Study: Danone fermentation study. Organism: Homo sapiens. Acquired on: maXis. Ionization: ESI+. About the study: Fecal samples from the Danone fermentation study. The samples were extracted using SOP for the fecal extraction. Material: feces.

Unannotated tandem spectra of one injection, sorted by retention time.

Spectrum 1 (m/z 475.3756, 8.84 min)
m/z	Relative intensity
475.3754	1.00
473.3570	0.57
191.1049	0.30
473.3114	0.12
365.1742	0.12
472.3398	0.10
337.1082	0.08
338.0386	0.05
365.1392	0.05
421.2387	0.05
115.0710	0.05
195.0179	0.04
365.2417	0.04
439.2943	0.04
253.0457	0.04
255.2082	0.04
338.1095	0.04
148.1165	0.04
366.1582	0.03
461.4547	0.03
169.1266	0.03
170.0967	0.03
337.2497	0.03
95.0773	0.03
348.2004	0.03
180.1082	0.03
204.1533	0.03
206.1326	0.03
473.2083	0.03
155.1089	0.03
419.2108	0.03
151.0710	0.03
189.1658	0.03
192.1185	0.03
473.4438	0.03
167.1417	0.03

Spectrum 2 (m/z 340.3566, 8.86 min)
m/z	Relative intensity
340.3571	1.00
338.1059	0.17
163.0756	0.05
338.3409	0.04
88.0741	0.01
337.0978	0.01
105.0326	0.01
223.2153	0.01
170.1550	0.01
225.1529	0.01
304.3137	0.01
337.8939	0.01
287.0484	0.01
102.0875	0.01
272.0431	0.01
100.0808	0.01
186.2140	0.01
117.1085	0.01
126.1007	0.01
265.2635	0.01

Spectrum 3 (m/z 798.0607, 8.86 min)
m/z	Relative intensity
798.0547	1.00
777.5417	0.91
87.0422	0.70
175.1290	0.56
117.0896	0.54
778.0290	0.50
795.5809	0.50
99.0796	0.46
233.1741	0.44
108.0834	0.42
417.2461	0.41
115.0738	0.41
796.5484	0.41
291.2177	0.32
744.8480	0.32
796.0767	0.26
748.5114	0.24
505.3449	0.21
737.5071	0.21
365.1304	0.21
503.3167	0.21
794.5386	0.20
101.0966	0.20
679.4639	0.20
139.0694	0.18
331.1995	0.17
794.5078	0.17
349.7609	0.17
795.4047	0.17
371.2497	0.16
287.1932	0.16
778.5374	0.16
81.0305	0.14
159.1387	0.14
191.1009	0.14
445.2874	0.14

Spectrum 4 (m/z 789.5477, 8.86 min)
m/z	Relative intensity
786.0176	1.00
785.5159	0.84
786.5271	0.50
87.0424	0.24
787.0326	0.24
117.0895	0.23
787.5579	0.14
99.0786	0.13
229.1426	0.12
785.6011	0.12
233.1728	0.11
786.6205	0.10
258.1603	0.09
475.2893	0.06
763.0205	0.06
203.1262	0.06
115.0756	0.06
175.1302	0.05
200.1234	0.05
81.0291	0.05
417.2404	0.05
788.0438	0.04
320.2395	0.04
101.0935	0.04
787.4506	0.04
367.2605	0.04
359.2029	0.03
137.1065	0.03
403.2768	0.03
244.1603	0.03
309.2227	0.03
365.1304	0.03
234.1809	0.03
591.3729	0.03
157.1166	0.03
467.3032	0.03

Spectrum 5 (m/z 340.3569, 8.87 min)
m/z	Relative intensity
340.3567	1.00
338.1076	0.22
163.0743	0.05
338.3386	0.03
88.0713	0.02
102.0919	0.01
116.1092	0.01
105.0308	0.01
184.1676	0.01
337.1404	0.01
242.2713	0.01
109.1011	0.01
95.0863	0.01
170.1126	0.01
324.7393	0.01
126.1393	0.01
149.1262	0.01
178.1942	0.01
303.2759	0.01
186.1781	0.01
97.1016	0.01
158.1581	0.01
210.8440	0.01

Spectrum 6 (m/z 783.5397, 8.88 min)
m/z	Relative intensity
87.0423	1.00
783.5435	0.96
780.5453	0.19
258.1612	0.19
203.1272	0.19
762.5037	0.19
781.5707	0.18
781.0774	0.16
365.1351	0.11
763.0264	0.11
387.2359	0.11
779.5684	0.09
366.1347	0.08
133.0875	0.08
81.0265	0.08
733.4895	0.08
229.1422	0.08
417.2420	0.08
313.1992	0.08
117.0874	0.07
341.1929	0.07
779.4507	0.07
233.1731	0.07
99.0776	0.07
115.0699	0.07
779.5195	0.07
175.1307	0.07
185.1148	0.07
457.2766	0.07
780.4485	0.07
619.4078	0.07
473.9925	0.06
109.0995	0.06
158.1264	0.06
262.2003	0.06
310.3201	0.06

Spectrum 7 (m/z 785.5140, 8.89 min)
m/z	Relative intensity
785.5151	1.00
783.5392	0.33
783.0375	0.29
87.0426	0.22
762.5125	0.05
763.0189	0.04
203.1302	0.04
258.1586	0.04
175.1297	0.03
740.0062	0.03
763.5153	0.03
200.1256	0.03
781.5741	0.03
475.2950	0.03
157.1190	0.03
229.1422	0.02
227.1654	0.02
81.0312	0.02
365.1345	0.02
117.0892	0.02
99.0764	0.02
256.1877	0.02
204.1277	0.02
241.1070	0.02
741.0159	0.02
139.0742	0.02
81.0671	0.02
186.1242	0.02
399.2357	0.02
341.1892	0.02
417.2489	0.02
445.2580	0.01
782.0719	0.01
782.9175	0.01
631.4106	0.01
233.1856	0.01

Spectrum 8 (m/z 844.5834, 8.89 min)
m/z	Relative intensity
844.5846	1.00
842.6067	0.15
842.1027	0.13
117.0900	0.06
841.5758	0.05
175.1312	0.05
679.4540	0.03
233.1749	0.02
389.2527	0.02
331.2089	0.02
273.1866	0.02
447.2904	0.02
808.0173	0.02
841.0856	0.02
365.1323	0.02
621.4316	0.02
841.2396	0.02
186.1259	0.02
680.4587	0.02
291.2175	0.02
842.4814	0.02
505.3311	0.01
833.5876	0.01
255.1543	0.01
198.1234	0.01
563.3699	0.01
303.2184	0.01
157.1182	0.01
81.0298	0.01
448.2946	0.01
678.4707	0.01
738.4984	0.01
622.4238	0.01
795.5399	0.01
603.4146	0.01
816.0445	0.01

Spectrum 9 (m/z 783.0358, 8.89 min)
m/z	Relative intensity
783.0361	1.00
87.0428	0.97
781.0597	0.31
780.5602	0.26
762.5154	0.25
763.0090	0.22
763.5206	0.16
229.1434	0.16
117.0899	0.15
200.1218	0.14
337.1031	0.11
203.1303	0.11
780.4695	0.10
733.4907	0.10
175.1288	0.10
779.4540	0.09
779.5376	0.08
365.1394	0.07
781.4552	0.07
429.2771	0.07
273.6982	0.06
327.1949	0.06
501.2616	0.06
475.2682	0.06
258.1668	0.06
779.0276	0.06
233.1708	0.06
545.3700	0.06
740.0190	0.06
777.5400	0.06
707.4517	0.06

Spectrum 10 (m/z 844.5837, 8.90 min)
m/z	Relative intensity
844.5824	1.00
842.6045	0.17
842.1066	0.17
841.5763	0.04
175.1313	0.04
117.0885	0.04
447.2964	0.02
737.5007	0.02
81.0295	0.02
233.1747	0.02
273.1837	0.02
621.4116	0.02
244.1646	0.02
186.1218	0.02
563.3758	0.02
365.1325	0.02
505.3325	0.02
331.2262	0.01
99.0791	0.01
841.1028	0.01
360.2522	0.01
833.5997	0.01
679.4597	0.01
834.0967	0.01
227.2001	0.01
840.5870	0.01
302.2093	0.01
389.2499	0.01
680.4634	0.01
101.0949	0.01
418.2916	0.01
841.6795	0.01
842.0224	0.01

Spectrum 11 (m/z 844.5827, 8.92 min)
m/z	Relative intensity
844.5827	1.00
842.6090	0.22
842.1055	0.19
117.0903	0.03
841.5720	0.02
175.1326	0.02
215.1455	0.02
447.2936	0.02
331.2260	0.02
505.3319	0.02
273.1882	0.02
621.4157	0.02
563.3770	0.02
737.5040	0.02
841.0960	0.01
81.0305	0.01
679.4602	0.01
244.1643	0.01
795.5418	0.01
389.2602	0.01
99.0786	0.01
834.5977	0.01
840.6086	0.01
302.2059	0.01
233.1750	0.01
834.0881	0.01
448.2969	0.01
186.1208	0.01
841.2341	0.01
833.5880	0.01
561.3582	0.01
157.1244	0.01
337.1027	0.01
506.3374	0.01
115.0743	0.01
622.4191	0.01

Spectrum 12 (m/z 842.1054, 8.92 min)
m/z	Relative intensity
842.1033	1.00
621.4249	0.28
505.3355	0.28
117.0894	0.23
175.1320	0.21
840.1294	0.21
447.2911	0.19
795.5408	0.17
273.1838	0.16
563.3753	0.16
737.5121	0.15
839.6296	0.15
839.5787	0.14
389.2514	0.14
679.4513	0.12
233.1744	0.11
331.2133	0.10
833.5905	0.10
115.0745	0.09
564.3847	0.09
87.0428	0.09
622.4202	0.08
448.2983	0.07
506.3448	0.07
680.4600	0.07
429.2851	0.06
834.0972	0.06
291.2200	0.06
839.8784	0.06
227.1979	0.05
415.8122	0.05
418.7917	0.05
662.4534	0.05
313.2032	0.05

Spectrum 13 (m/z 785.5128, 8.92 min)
m/z	Relative intensity
785.5141	1.00
783.0381	0.37
783.5389	0.34
87.0421	0.21
762.5096	0.07
763.0081	0.05
117.0912	0.05
101.0948	0.04
258.1664	0.04
229.1389	0.03
200.1244	0.03
781.5698	0.03
203.1257	0.03
782.4832	0.03
782.5243	0.02
763.5001	0.02
475.2852	0.02
782.0792	0.02
741.5100	0.02
781.6593	0.02
320.2154	0.02
446.2399	0.02
710.4799	0.02
782.5552	0.02
287.1860	0.02
266.1490	0.02
278.2485	0.02
606.5395	0.02
95.0500	0.02
781.4924	0.02
661.4512	0.02
504.6049	0.02
365.1424	0.01

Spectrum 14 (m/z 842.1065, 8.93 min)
m/z	Relative intensity
842.1058	1.00
447.2959	0.25
737.5068	0.21
505.3338	0.21
840.1320	0.20
621.4218	0.19
117.0900	0.18
563.3812	0.17
389.2541	0.17
679.4626	0.16
839.6282	0.13
233.1703	0.13
175.1310	0.12
795.5526	0.10
833.5982	0.10
331.2058	0.10
738.5129	0.08
622.4191	0.08
186.1239	0.07
273.1898	0.07
619.3966	0.07
157.1173	0.07
448.2986	0.07
840.5601	0.07
99.0803	0.06
115.0738	0.06
796.5468	0.06
244.1662	0.06
564.3810	0.06
838.5890	0.06
503.3134	0.06
506.3403	0.05
680.4731	0.05
81.0305	0.05
101.0929	0.05
834.0997	0.05

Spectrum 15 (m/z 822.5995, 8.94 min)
m/z	Relative intensity
117.0894	1.00
233.1741	0.95
175.1331	0.61
108.0844	0.53
204.1530	0.36
87.0424	0.35
262.1969	0.33
291.2159	0.30
99.0788	0.29
115.0744	0.24
157.1229	0.23
195.1499	0.22
101.0948	0.20
137.1061	0.19
234.1799	0.16
176.1346	0.15
820.5904	0.13
251.1866	0.11
819.6075	0.11
166.1264	0.10
465.3404	0.10
820.5578	0.10
97.0630	0.09
159.1360	0.08
337.1059	0.08
320.7310	0.08
118.0932	0.08
820.9106	0.08
821.0418	0.08
271.1916	0.07
818.6272	0.07
116.0788	0.07
172.0643	0.07
320.2352	0.07
407.3015	0.07
600.4442	0.07

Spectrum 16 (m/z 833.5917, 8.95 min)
m/z	Relative intensity
117.0898	1.00
175.1319	0.81
215.1450	0.81
244.1656	0.78
273.1870	0.66
233.1741	0.60
186.1238	0.50
302.2078	0.45
563.3749	0.43
447.2935	0.41
679.4599	0.36
621.4164	0.35
101.0943	0.35
99.0785	0.34
505.3347	0.33
331.2279	0.32
115.0730	0.31
737.4992	0.30
157.1209	0.29
389.2527	0.27
360.2514	0.22
795.5477	0.19
159.1376	0.19
302.7105	0.17
360.7511	0.17
291.2188	0.17
81.0296	0.15
87.0422	0.14
418.2938	0.14
680.4660	0.14
157.1020	0.14
738.5021	0.13
619.4011	0.13
830.0694	0.12
206.1410	0.12
796.5518	0.12

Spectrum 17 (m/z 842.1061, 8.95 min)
m/z	Relative intensity
842.1060	1.00
447.2948	0.21
505.3324	0.21
679.4578	0.19
175.1314	0.18
563.3749	0.18
389.2516	0.17
621.4157	0.16
737.5012	0.15
117.0900	0.14
840.1258	0.12
839.6265	0.11
795.5486	0.10
564.3814	0.09
331.2126	0.08
233.1739	0.08
622.4231	0.08
506.3386	0.07
244.1628	0.07
738.5016	0.07
273.1882	0.06
833.5888	0.06
619.4005	0.06
215.1437	0.06
796.5438	0.05
87.0427	0.05
157.1039	0.05
81.0277	0.05
101.0944	0.05
99.0803	0.05
680.4713	0.04
677.4455	0.04
291.2133	0.04
302.2060	0.04
360.2511	0.04
839.5638	0.04

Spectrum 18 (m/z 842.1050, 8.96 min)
m/z	Relative intensity
842.1058	1.00
563.3751	0.17
505.3348	0.15
621.4152	0.13
737.5058	0.12
117.0897	0.12
679.4584	0.12
447.2944	0.11
175.1325	0.11
795.5411	0.11
839.6235	0.11
840.1351	0.10
389.2531	0.10
244.1663	0.08
833.5918	0.08
834.0941	0.07
302.2104	0.07
233.1740	0.07
273.1862	0.06
215.1474	0.06
101.0955	0.06
115.0738	0.05
796.5492	0.04
331.2090	0.04
564.3768	0.04
157.1231	0.04
831.6136	0.04
622.4172	0.04
186.1263	0.04
99.0773	0.04
506.3384	0.04
87.0422	0.04
418.2917	0.04
738.5051	0.03
157.1018	0.03
255.1565	0.03

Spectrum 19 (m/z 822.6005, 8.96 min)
m/z	Relative intensity
175.1323	1.00
117.0891	0.78
233.1743	0.70
291.2156	0.47
115.0742	0.42
204.1533	0.34
108.0850	0.33
87.0428	0.32
99.0783	0.31
166.1293	0.28
157.1199	0.27
262.1943	0.25
320.2358	0.24
137.1040	0.21
101.0951	0.19
349.2593	0.15
118.0919	0.13
176.1383	0.12
485.3562	0.12
195.1492	0.11
820.5729	0.11
425.3094	0.11
819.6000	0.10
215.1634	0.10
158.1246	0.09
350.2605	0.09
231.1609	0.09
234.1768	0.09
541.3877	0.08
291.7169	0.08
159.1373	0.08
407.2991	0.08
599.4241	0.08
251.1826	0.07
320.7444	0.07
818.6313	0.07

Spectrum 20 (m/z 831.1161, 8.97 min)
m/z	Relative intensity
117.0893	1.00
273.1861	0.69
244.1662	0.63
175.1319	0.62
389.2556	0.52
505.3367	0.51
563.3760	0.49
215.1436	0.47
233.1730	0.47
186.1218	0.47
621.4195	0.44
679.4611	0.44
829.5560	0.43
302.2061	0.43
99.0794	0.40
447.2940	0.38
737.5010	0.36
115.0740	0.33
101.0940	0.30
795.5451	0.30
157.1224	0.30
331.2291	0.28
360.2505	0.25
680.4659	0.22
291.2162	0.21
677.4419	0.20
159.1359	0.19
302.7085	0.16
738.5022	0.15
299.7277	0.14
87.0423	0.14
313.1970	0.14
796.5408	0.14
81.0296	0.13
331.7304	0.12
445.2805	0.12

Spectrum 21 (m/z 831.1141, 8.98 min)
m/z	Relative intensity
117.0895	1.00
175.1324	0.74
244.1653	0.69
447.2921	0.61
215.1444	0.60
186.1224	0.59
302.2072	0.51
829.5619	0.51
273.1855	0.51
621.4186	0.50
679.4612	0.44
505.3310	0.43
563.3763	0.39
99.0790	0.38
737.4999	0.38
101.0951	0.36
389.2538	0.35
331.2260	0.33
233.1730	0.32
157.1207	0.30
795.5475	0.29
115.0740	0.28
360.2486	0.24
87.0421	0.23
302.7115	0.21
81.0299	0.20
796.5478	0.17
622.4215	0.16
827.5855	0.16
503.3181	0.15
291.2147	0.15
270.7134	0.14
445.2758	0.14
418.2901	0.14
738.5055	0.14
506.3426	0.14

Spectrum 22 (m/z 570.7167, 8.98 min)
m/z	Relative intensity
570.7205	1.00
310.3060	0.08
283.2798	0.07
186.1223	0.07
312.3177	0.07
567.5679	0.06
282.2756	0.06
568.5803	0.05
215.1508	0.04
447.2874	0.04
111.0820	0.04
563.3713	0.04
273.1799	0.04
175.1392	0.03
337.1055	0.03
233.1731	0.03
261.1221	0.03
328.3383	0.03
389.2542	0.03
117.0941	0.03
311.3118	0.03
214.1330	0.03
331.2081	0.03
267.1798	0.03
567.4388	0.03
342.2168	0.03
317.1656	0.03
81.0281	0.03
81.0682	0.03
284.3003	0.03
140.0695	0.03
409.2742	0.03
313.1747	0.03
505.3265	0.03
289.1824	0.03

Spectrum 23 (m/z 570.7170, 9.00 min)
m/z	Relative intensity
570.7194	1.00
283.2849	0.16
567.5708	0.14
311.3131	0.10
568.5703	0.10
284.2863	0.06
310.3131	0.06
282.2809	0.06
312.3173	0.05
261.1461	0.04
81.0290	0.04
505.3275	0.04
175.1307	0.04
273.1854	0.04
193.7768	0.03
233.1827	0.03
387.2382	0.03
197.1080	0.03
157.1182	0.03
186.1214	0.03
447.2928	0.03
508.7517	0.03
329.3459	0.03
389.2479	0.03
247.8385	0.03
329.1874	0.03
352.8147	0.02
99.0803	0.02
235.1647	0.02
553.4989	0.02

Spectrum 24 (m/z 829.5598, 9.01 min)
m/z	Relative intensity
829.5613	1.00
117.0893	0.51
175.1319	0.49
273.1854	0.36
244.1669	0.32
563.3757	0.29
302.2094	0.28
215.1464	0.25
679.4575	0.25
505.3351	0.25
621.4207	0.25
115.0742	0.25
447.2914	0.24
389.2531	0.22
99.0784	0.21
87.0425	0.20
737.5018	0.20
331.2195	0.20
827.5844	0.17
233.1725	0.17
186.1203	0.16
795.5362	0.15
827.0787	0.15
157.1205	0.13
291.2151	0.12
101.0948	0.12
622.4222	0.12
680.4620	0.12
81.0282	0.11
806.5523	0.10
503.3161	0.09
360.2517	0.09
214.1416	0.09
235.1608	0.08
677.4423	0.08
738.5021	0.08

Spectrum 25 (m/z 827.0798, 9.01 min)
m/z	Relative intensity
117.0899	1.00
175.1333	0.79
827.0831	0.67
233.1754	0.62
115.0736	0.56
87.0421	0.33
823.5553	0.32
99.0783	0.32
157.1208	0.31
204.1518	0.28
389.2478	0.26
291.2174	0.26
806.5501	0.24
262.1977	0.22
447.2991	0.22
108.0830	0.22
195.1455	0.18
679.4647	0.18
166.1267	0.17
137.1046	0.16
270.7083	0.15
621.4135	0.14
101.0940	0.14
215.1498	0.14
505.3369	0.14
824.5615	0.13
807.0563	0.13
159.1367	0.12
320.7438	0.12
737.5120	0.11
533.3294	0.11
563.3832	0.11
349.2540	0.11
234.1778	0.10
417.2470	0.10
795.5485	0.10

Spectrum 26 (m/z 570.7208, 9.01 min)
m/z	Relative intensity
570.7187	1.00
567.5759	0.21
311.3135	0.18
283.2805	0.13
117.0891	0.11
310.3166	0.11
282.2775	0.09
312.3171	0.09
273.1899	0.07
505.3363	0.06
568.5767	0.05
563.3752	0.05
389.2507	0.05
284.2840	0.04
561.3658	0.04
301.3096	0.03
447.2946	0.03
99.0810	0.03
322.2069	0.03
568.3718	0.03
233.1772	0.03
247.8333	0.03
299.3084	0.03
309.3241	0.03
337.0984	0.03
209.1296	0.03
409.2666	0.03
275.1669	0.03
87.0419	0.03
380.2333	0.03

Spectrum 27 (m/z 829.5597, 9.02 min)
m/z	Relative intensity
829.5573	1.00
175.1309	0.29
117.0898	0.29
827.5895	0.26
827.0867	0.22
621.4199	0.21
447.2910	0.20
563.3747	0.19
233.1736	0.18
215.1468	0.18
505.3353	0.17
737.4983	0.16
244.1642	0.16
679.4627	0.16
101.0949	0.15
273.1867	0.15
389.2542	0.15
157.1218	0.14
186.1239	0.14
99.0788	0.14
115.0740	0.14
87.0421	0.13
806.5582	0.12
795.5447	0.12
81.0291	0.10
302.2057	0.10
826.5834	0.10
270.7099	0.09
331.2056	0.08
622.4189	0.08
796.5405	0.07
738.5045	0.07
429.2879	0.07
807.0533	0.06
680.4636	0.06
214.1395	0.06

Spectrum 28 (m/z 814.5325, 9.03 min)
m/z	Relative intensity
814.5378	1.00
812.5632	0.36
812.0621	0.34
87.0421	0.30
791.5206	0.09
811.6262	0.08
258.1620	0.06
812.6409	0.06
792.0332	0.06
203.1249	0.05
287.1869	0.05
175.1305	0.05
417.2437	0.04
792.5352	0.04
200.1196	0.04
812.4768	0.04
81.0287	0.03
768.5274	0.03
229.1375	0.03
337.1041	0.03
145.0882	0.03
176.1336	0.03
117.0902	0.03
101.0952	0.03
475.2864	0.03
762.5237	0.03
255.1539	0.03
810.6008	0.03
374.2435	0.02
403.2966	0.02
811.1149	0.02
115.0752	0.02
811.5348	0.02
284.7070	0.02
811.9492	0.02
793.0431	0.02

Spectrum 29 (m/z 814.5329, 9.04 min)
m/z	Relative intensity
814.5368	1.00
812.5582	0.36
812.0600	0.30
87.0435	0.24
791.5291	0.10
200.1233	0.08
812.6319	0.08
811.6223	0.07
792.0281	0.07
812.4959	0.05
229.1411	0.04
792.5378	0.04
258.1648	0.04
117.0892	0.04
533.3339	0.04
233.1642	0.03
762.5189	0.03
261.1743	0.03
316.2039	0.03
475.2818	0.02
810.5798	0.02
145.0840	0.02
707.4498	0.02
175.1332	0.02
417.2538	0.02
769.0293	0.02
652.5710	0.02
203.1285	0.02
360.2124	0.02
810.6215	0.02
429.2864	0.02
649.4276	0.02
99.0820	0.02
389.2669	0.02
341.1908	0.02
591.3785	0.02

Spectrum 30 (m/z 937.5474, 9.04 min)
m/z	Relative intensity
937.5495	1.00
935.5353	0.64
807.4249	0.08
881.4936	0.05
935.4578	0.05
723.3489	0.04
764.5628	0.04
678.2823	0.04
751.3583	0.04
935.6716	0.04
251.1265	0.03
705.3464	0.03
765.5716	0.03
808.4196	0.03
879.4628	0.02
593.2241	0.02
934.0944	0.02
935.7216	0.02
768.4399	0.02
935.3677	0.02
882.5022	0.02
933.6800	0.02
779.4161	0.02
842.4839	0.02
307.2635	0.02
448.2823	0.02
695.2929	0.02
365.1321	0.02
622.2180	0.02
723.3911	0.02
844.5716	0.02
496.8466	0.02
805.3900	0.02
331.2020	0.02
277.1444	0.02
935.9098	0.02

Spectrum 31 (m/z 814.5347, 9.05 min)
m/z	Relative intensity
814.5353	1.00
812.5623	0.36
812.0615	0.29
87.0427	0.16
791.5238	0.07
811.6213	0.07
792.0370	0.06
287.1837	0.05
229.1421	0.04
763.0115	0.04
337.1032	0.04
200.1201	0.03
203.1294	0.03
157.1196	0.03
145.0815	0.03
115.0715	0.02
810.5942	0.02
792.5419	0.02
763.5168	0.02
175.1330	0.02
204.1272	0.02
233.1785	0.02
99.0834	0.02
707.4584	0.02
811.5316	0.02
457.2782	0.02
117.0881	0.02
225.1100	0.02
279.1800	0.02
475.2987	0.02
244.1614	0.02
768.5255	0.02
533.3312	0.02
81.0288	0.02
287.6922	0.02
515.3105	0.02

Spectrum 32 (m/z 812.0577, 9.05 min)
m/z	Relative intensity
812.0605	1.00
87.0428	0.51
809.5896	0.27
792.0361	0.20
791.5289	0.19
810.0712	0.16
117.0887	0.16
203.1231	0.11
145.0816	0.10
261.1664	0.09
792.5372	0.08
115.0733	0.06
233.1738	0.06
255.1563	0.06
365.1323	0.06
81.0291	0.05
319.2127	0.05
808.5389	0.05
387.2402	0.05
763.4815	0.05
175.1317	0.05
652.5834	0.05
763.5169	0.05
805.5235	0.05
258.1569	0.05
262.1771	0.04
229.1494	0.04
316.2092	0.04
625.9194	0.04
475.2896	0.04
762.4995	0.04
213.1073	0.04
808.0616	0.04

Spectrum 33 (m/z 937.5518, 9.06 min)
m/z	Relative intensity
937.5519	1.00
935.5298	0.27
807.4103	0.09
881.4869	0.07
751.3470	0.07
251.1235	0.05
808.4173	0.04
779.4131	0.03
934.6664	0.03
882.5032	0.03
307.2605	0.02
695.2837	0.02
883.4880	0.02
395.0242	0.02
365.1932	0.02
678.3865	0.02
337.1023	0.02
935.6440	0.02
765.5789	0.02
933.6428	0.02
696.2976	0.02
733.4095	0.02
651.3149	0.01
773.5508	0.01
935.7187	0.01
414.0398	0.01
649.2772	0.01
873.5894	0.01
230.9949	0.01
677.3018	0.01
277.0433	0.01
621.2098	0.01
735.4885	0.01
350.0287	0.01
678.2782	0.01
273.1962	0.01

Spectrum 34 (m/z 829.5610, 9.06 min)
m/z	Relative intensity
829.5598	1.00
827.5881	0.27
117.0894	0.19
827.0796	0.19
175.1341	0.18
679.4609	0.17
737.5020	0.17
447.2939	0.17
302.2113	0.16
621.4146	0.13
273.1892	0.12
505.3384	0.12
87.0426	0.11
215.1432	0.09
101.0958	0.08
99.0793	0.08
244.1642	0.08
115.0745	0.08
186.1248	0.08
806.5567	0.08
389.2587	0.07
826.5671	0.07
233.1759	0.07
159.1345	0.06
652.5861	0.06
503.3209	0.06
157.1239	0.06
795.5370	0.06
270.7094	0.05
563.3684	0.05
807.0582	0.05
81.0278	0.05
807.5529	0.05
738.5061	0.05
331.7325	0.05
235.1658	0.05

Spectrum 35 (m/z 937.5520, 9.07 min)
m/z	Relative intensity
937.5517	1.00
935.5405	0.23
807.4189	0.07
881.4980	0.05
751.3500	0.04
251.1227	0.03
808.4194	0.03
935.6500	0.03
779.4186	0.02
695.2904	0.02
933.6563	0.02
842.4981	0.02
879.4694	0.02
843.5142	0.01
934.6432	0.01
233.1760	0.01
825.4251	0.01
935.3846	0.01
882.4728	0.01
863.4948	0.01
395.0230	0.01
752.3418	0.01
934.7015	0.01
677.2922	0.01
275.0208	0.01
705.3581	0.01
117.0886	0.01
696.3014	0.01
445.2684	0.01
780.4258	0.01
396.0264	0.01
712.3630	0.01
805.3913	0.01
935.9271	0.01
605.2903	0.01
461.3490	0.01

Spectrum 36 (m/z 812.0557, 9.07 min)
m/z	Relative intensity
812.0630	1.00
87.0428	0.83
792.0353	0.35
791.5241	0.32
809.5941	0.24
810.0914	0.16
229.1446	0.14
233.1753	0.13
365.1325	0.12
203.1278	0.11
793.0466	0.11
117.0878	0.10
337.1058	0.10
763.0184	0.10
287.1853	0.10
88.0478	0.10
99.0812	0.10
810.5337	0.09
707.4420	0.08
81.0286	0.08
475.2823	0.08
533.3235	0.08
762.4902	0.07
338.1074	0.07
768.5305	0.07
260.2370	0.06
591.3715	0.06
242.2773	0.06
769.5370	0.06
302.2086	0.06
617.5346	0.06
262.2030	0.06
779.6285	0.05

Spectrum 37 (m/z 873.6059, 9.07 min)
m/z	Relative intensity
873.6030	1.00
871.6321	0.23
871.1283	0.22
117.0906	0.08
115.0731	0.04
175.1320	0.04
870.6198	0.04
621.4193	0.04
157.1211	0.04
447.8181	0.03
622.4170	0.03
870.1411	0.03
505.3321	0.02
389.2470	0.02
186.1256	0.02
679.4633	0.02
447.2784	0.02
273.1780	0.02
559.5229	0.02
680.4609	0.02
244.1653	0.02
81.0290	0.02
506.3590	0.02
563.3738	0.02
563.4054	0.02
331.2068	0.02
845.0743	0.02
795.5390	0.02
429.2855	0.02
871.2369	0.02
563.2424	0.02
118.0891	0.02
365.1322	0.02
357.1687	0.02
777.5455	0.02
844.5760	0.02

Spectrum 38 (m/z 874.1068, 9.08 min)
m/z	Relative intensity
874.1058	1.00
871.1267	0.22
871.6309	0.15
872.6020	0.10
872.1239	0.10
117.0895	0.05
679.4545	0.05
175.1327	0.04
563.3837	0.04
389.2584	0.03
870.6064	0.03
621.4216	0.02
737.4955	0.02
233.1691	0.02
870.6590	0.02
157.1235	0.02
862.6107	0.02
680.4688	0.02
447.3015	0.02
738.4841	0.02
313.1971	0.01
302.7087	0.01
559.5159	0.01
795.5415	0.01
849.5740	0.01
81.0332	0.01
87.0418	0.01
872.5179	0.01
622.4279	0.01
872.0519	0.01
853.5805	0.01
561.3427	0.01
273.1890	0.01
291.2086	0.01

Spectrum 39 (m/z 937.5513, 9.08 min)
m/z	Relative intensity
937.5511	1.00
935.5371	0.16
881.4877	0.08
807.4146	0.07
751.3517	0.03
808.4203	0.03
677.2759	0.03
251.1266	0.03
779.4068	0.02
395.0253	0.02
933.6420	0.02
934.6381	0.02
825.4326	0.02
752.3533	0.02
693.3375	0.02
836.4905	0.02
765.5725	0.02
695.2744	0.01
705.3453	0.01
883.4754	0.01
419.2316	0.01
882.4924	0.01
307.2683	0.01
365.1402	0.01
835.4689	0.01
605.3171	0.01
842.5042	0.01
521.2379	0.01
469.1002	0.01
603.2761	0.01
809.4362	0.01
415.0562	0.01
843.5005	0.01
349.0176	0.01
651.1286	0.01
649.2809	0.01

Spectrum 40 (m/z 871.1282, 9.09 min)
m/z	Relative intensity
871.1274	1.00
117.0891	0.32
447.2907	0.26
868.6567	0.23
795.5511	0.22
621.4067	0.20
505.3377	0.19
175.1306	0.18
869.1539	0.17
215.1456	0.16
389.2523	0.15
679.4611	0.15
867.5727	0.15
563.3739	0.14
868.5914	0.14
233.1746	0.14
863.1042	0.11
313.1973	0.11
429.2819	0.11
302.2127	0.10
81.0272	0.10
796.5460	0.10
867.0872	0.10
561.3541	0.09
793.5243	0.09
869.5550	0.08
737.5016	0.08
868.1295	0.08
564.3671	0.08
585.3387	0.08
264.1844	0.08
418.7930	0.08
487.3250	0.08
244.1742	0.08
448.2673	0.08
213.1123	0.08
